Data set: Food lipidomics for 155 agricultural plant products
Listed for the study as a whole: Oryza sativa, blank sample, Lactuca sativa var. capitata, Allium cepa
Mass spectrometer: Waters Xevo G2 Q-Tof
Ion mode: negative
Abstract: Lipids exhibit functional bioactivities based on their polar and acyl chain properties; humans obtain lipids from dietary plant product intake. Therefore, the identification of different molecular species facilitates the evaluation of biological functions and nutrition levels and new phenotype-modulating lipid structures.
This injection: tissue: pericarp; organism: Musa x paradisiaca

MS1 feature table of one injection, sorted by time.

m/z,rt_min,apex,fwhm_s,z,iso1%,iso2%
257.819,9.01,2.7e2,2,-,-,-
221.843,9.01,4.1e2,4,-,-,-
300.208,9.01,2.5e2,2,-,-,-
121.031,9.01,4.6e2,2,-,-,-
696.466,9.01,2.4e2,4,-,-,-
197.811,9.02,5.8e2,2,-,-,-
699.499,9.02,2.8e2,4,-,-,-
157.928,9.03,2.5e2,1,-,-,-
286.754,9.03,2.4e2,6,-,-,-
697.478,9.04,4.3e2,3,-,-,-
670.451,9.04,8.1e2,2,-,-,-
121.042,9.05,2.8e2,3,-,-,-
344.186,9.06,2.4e2,2,-,-,-
162.840,9.07,2.3e2,2,-,-,-
150.067,9.07,2.1e2,2,-,-,-
146.968,9.08,3.2e2,4,-,-,-
176.843,9.08,6.3e2,2,-,-,-
137.009,9.08,1.8e2,3,-,-,-
693.456,9.08,5.4e2,2,-,-,-
157.934,9.09,2.2e2,2,-,-,-
199.806,9.09,2.8e2,3,-,-,-
674.494,9.09,2.4e2,2,-,-,-
142.884,9.10,4.6e2,6,-,-,-
697.489,9.10,6.3e2,5,-,-,-
164.839,9.11,2.3e2,4,-,-,-
322.715,9.12,1.9e2,2,-,-,-
699.508,9.13,4.6e2,3,-,-,-
110.038,9.13,3.3e2,1,-,-,-
121.041,9.13,1.9e2,1,-,-,-
106.040,9.13,2.5e2,4,-,-,-
672.470,9.13,7.0e2,5,1,52,-
133.011,9.13,6.9e2,1,-,-,-
693.445,9.14,7.2e2,4,1,56,-
197.810,9.16,3.5e2,1,-,-,-
144.882,9.16,7.1e2,3,-,-,-
691.425,9.16,2.7e2,3,-,-,-
698.482,9.16,2.0e2,2,-,-,-
136.048,9.17,2.6e2,2,-,-,-
226.894,9.18,4.9e2,2,-,-,-
195.812,9.18,4.7e2,4,-,-,-
231.930,9.19,6.1e2,2,-,-,-
670.453,9.19,5.2e2,2,-,-,-
121.035,9.19,2.8e2,1,-,-,-
255.827,9.19,2.5e2,1,-,-,-
696.475,9.19,2.3e2,2,-,-,-
187.943,9.20,5.4e2,1,-,-,-
123.054,9.20,2.5e2,3,-,-,-
197.808,9.21,6.3e2,4,-,-,-
157.934,9.21,2.8e2,1,-,-,-
144.880,9.21,6.5e2,2,-,-,-
693.452,9.21,5.1e2,4,-,-,-
322.712,9.21,3.8e2,2,-,-,-
146.966,9.21,3.3e2,4,-,-,-
139.011,9.21,2.7e2,3,-,-,-
100.932,9.22,6.1e2,2,-,-,-
257.821,9.22,3.1e2,1,-,-,-
734.458,9.22,2.5e2,3,-,-,-
158.975,9.22,7.0e2,4,-,-,-
695.466,9.22,4.9e2,4,-,-,-
142.887,9.22,3.4e2,2,-,-,-
199.805,9.22,3.0e2,3,-,-,-
187.941,9.22,4.8e2,2,-,-,-
699.502,9.22,2.8e2,2,-,-,-
255.820,9.23,3.2e2,2,-,-,-
219.849,9.23,4.7e2,2,-,-,-
672.471,9.24,5.9e2,2,-,-,-
697.475,9.24,5.5e2,2,-,-,-
181.071,9.25,3.7e2,1,-,-,-
137.036,9.25,2.9e2,1,-,-,-
255.828,9.25,2.0e2,2,-,-,-
144.883,9.26,5.6e2,4,-,-,-
148.053,9.26,2.7e2,9,-,-,-
157.932,9.26,1.9e2,1,-,-,-
111.009,9.26,2.2e2,2,-,-,-
320.716,9.26,1.8e2,4,-,-,-
697.489,9.27,3.4e2,1,-,-,-
162.844,9.27,2.6e2,3,-,-,-
124.050,9.27,2.1e2,2,-,-,-
171.946,9.27,1.9e2,1,-,-,-
669.450,9.28,7.8e2,1,-,-,-
133.014,9.28,2.6e2,1,-,-,-
176.847,9.29,4.9e2,3,-,-,-
697.478,9.29,2.6e2,2,-,-,-
696.488,9.29,2.0e2,1,-,-,-
315.188,9.29,2.5e2,1,-,-,-
693.434,9.29,1.9e2,1,-,-,-
124.052,9.30,2.5e2,2,-,-,-
796.772,9.30,4.8e2,1,-,-,-
160.844,9.31,2.1e2,1,-,-,-
231.933,9.31,1.9e2,2,-,-,-
699.504,9.32,2.4e2,2,-,-,-
377.275,9.32,2.1e2,1,-,-,-
673.475,9.32,3.6e2,3,1,54,-
781.578,9.32,1.8e2,2,-,-,-
197.810,9.33,4.6e2,2,-,-,-
257.811,9.33,2.1e2,2,-,-,-
133.013,9.34,2.2e2,2,-,-,-
795.758,9.34,6.5e2,1,-,-,-
178.846,9.34,5.5e2,2,-,-,-
131.038,9.34,1.9e2,2,-,-,-
